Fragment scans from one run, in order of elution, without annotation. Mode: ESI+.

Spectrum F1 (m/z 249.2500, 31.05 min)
[231.1419:0.117]  [207.0999:0.022]  [203.1560:0.029]  [189.1511:0.026]  [132.0831:1.000]  [118.1099:0.292]

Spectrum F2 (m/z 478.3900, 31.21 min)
[469.5520:0.129]  [461.3334:0.965]  [460.4235:1.000]  [459.5536:0.216]  [443.2442:0.270]  [437.1765:0.095]  [436.4008:0.078]  [435.2679:0.149]  [434.2711:0.093]  [433.2496:0.059]  [432.2699:0.073]  [421.2425:0.187]  [420.2440:0.162]  [419.2089:0.455]  [418.2102:0.300]  [417.2740:0.144]  [416.3268:0.051]  [415.2404:0.122]  [405.3327:0.066]  [404.2310:0.052]  [397.2930:0.054]  [394.1379:0.053]  [393.1676:0.180]  [391.3155:0.133]  [390.1641:0.050]  [377.2372:0.103]  [365.2051:0.123]  [361.2809:0.058]  [348.2845:0.079]  [347.3364:0.049]  [337.3359:0.061]  [335.1271:0.057]  [321.2750:0.064]  [293.2358:0.050]  [283.1308:0.059]  [181.1019:0.049]

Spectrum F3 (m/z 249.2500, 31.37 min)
[231.1609:0.125]  [206.9672:0.022]  [203.2146:0.023]  [189.1502:0.020]  [132.1371:1.000]  [118.0931:0.289]

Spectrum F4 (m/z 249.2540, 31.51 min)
[231.1626:0.102]  [189.0805:0.026]  [132.1214:1.000]  [118.1510:0.286]

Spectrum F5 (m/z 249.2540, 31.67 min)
[231.1390:0.106]  [203.1370:0.026]  [191.0466:0.022]  [189.1104:0.021]  [132.1235:1.000]  [118.1061:0.311]

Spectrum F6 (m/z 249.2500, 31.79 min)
[231.1429:0.099]  [132.1534:1.000]  [118.1320:0.256]

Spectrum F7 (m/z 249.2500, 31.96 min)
[231.1241:0.115]  [189.0829:0.028]  [132.1145:1.000]  [118.1346:0.300]

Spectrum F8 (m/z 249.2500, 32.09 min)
[231.2044:0.125]  [207.1557:0.022]  [203.2256:0.024]  [189.1462:0.021]  [132.1266:1.000]  [118.1239:0.264]

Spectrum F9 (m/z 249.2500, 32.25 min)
[231.1394:0.101]  [207.1240:0.023]  [189.1761:0.020]  [132.1050:1.000]  [118.1369:0.270]

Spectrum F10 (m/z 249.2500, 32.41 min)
[231.2228:0.109]  [203.2131:0.022]  [189.1264:0.023]  [132.1174:1.000]  [118.1550:0.286]

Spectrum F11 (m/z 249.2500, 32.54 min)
[231.2578:0.117]  [189.1777:0.022]  [132.1288:1.000]  [118.1517:0.292]

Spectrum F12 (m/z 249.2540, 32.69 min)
[231.1250:0.120]  [189.1106:0.027]  [132.0972:1.000]  [118.0898:0.311]

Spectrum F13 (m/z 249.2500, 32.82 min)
[231.1959:0.131]  [203.2478:0.036]  [189.1845:0.024]  [132.1545:1.000]

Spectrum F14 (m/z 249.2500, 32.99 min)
[231.1910:0.108]  [221.2513:0.022]  [203.1520:0.031]  [189.1155:0.020]  [132.1212:1.000]  [118.1393:0.288]

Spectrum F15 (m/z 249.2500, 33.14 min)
[231.1537:0.116]  [207.1627:0.024]  [132.1145:1.000]  [118.0998:0.292]

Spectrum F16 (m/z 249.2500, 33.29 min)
[231.1612:0.117]  [189.1888:0.020]  [132.1335:1.000]  [118.1469:0.271]

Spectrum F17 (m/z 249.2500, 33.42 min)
[231.1370:0.118]  [203.2510:0.022]  [189.1148:0.030]  [132.1360:1.000]  [118.1075:0.293]

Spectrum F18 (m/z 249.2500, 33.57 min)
[231.1399:0.105]  [207.1960:0.021]  [189.1988:0.020]  [132.1266:1.000]  [118.1399:0.264]

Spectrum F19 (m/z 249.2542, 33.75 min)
[231.1787:0.115]  [207.1775:0.024]  [203.2027:0.027]  [189.0985:0.030]  [132.0999:1.000]  [118.0811:0.284]

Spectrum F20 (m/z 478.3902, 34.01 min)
[469.5704:0.193]  [461.2569:1.000]  [460.3607:0.750]  [459.5447:0.169]  [443.3253:0.229]  [442.3044:0.107]  [437.1965:0.097]  [436.3585:0.057]  [435.2122:0.095]  [434.3046:0.146]  [433.3356:0.061]  [432.4379:0.100]  [421.2419:0.195]  [420.1773:0.187]  [419.2169:0.294]  [418.2240:0.460]  [417.3811:0.073]  [416.3174:0.050]  [415.1332:0.094]  [404.2499:0.075]  [393.2785:0.156]  [391.2581:0.131]  [390.3212:0.085]  [379.3251:0.050]  [365.3456:0.103]  [349.2030:0.071]  [347.2209:0.099]  [339.2599:0.059]  [337.3122:0.070]  [335.2781:0.051]  [329.2154:0.052]  [307.2047:0.049]  [305.1198:0.061]  [297.0059:0.054]  [209.2424:0.048]  [123.1378:0.071]

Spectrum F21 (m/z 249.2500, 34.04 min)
[231.1204:0.107]  [207.1891:0.022]  [189.1310:0.023]  [132.0879:1.000]  [118.0960:0.294]

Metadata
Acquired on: LTQ Velos ETD
Run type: pooled QC
Method: LC-MS/MS lipidomics positive mode
Dataset: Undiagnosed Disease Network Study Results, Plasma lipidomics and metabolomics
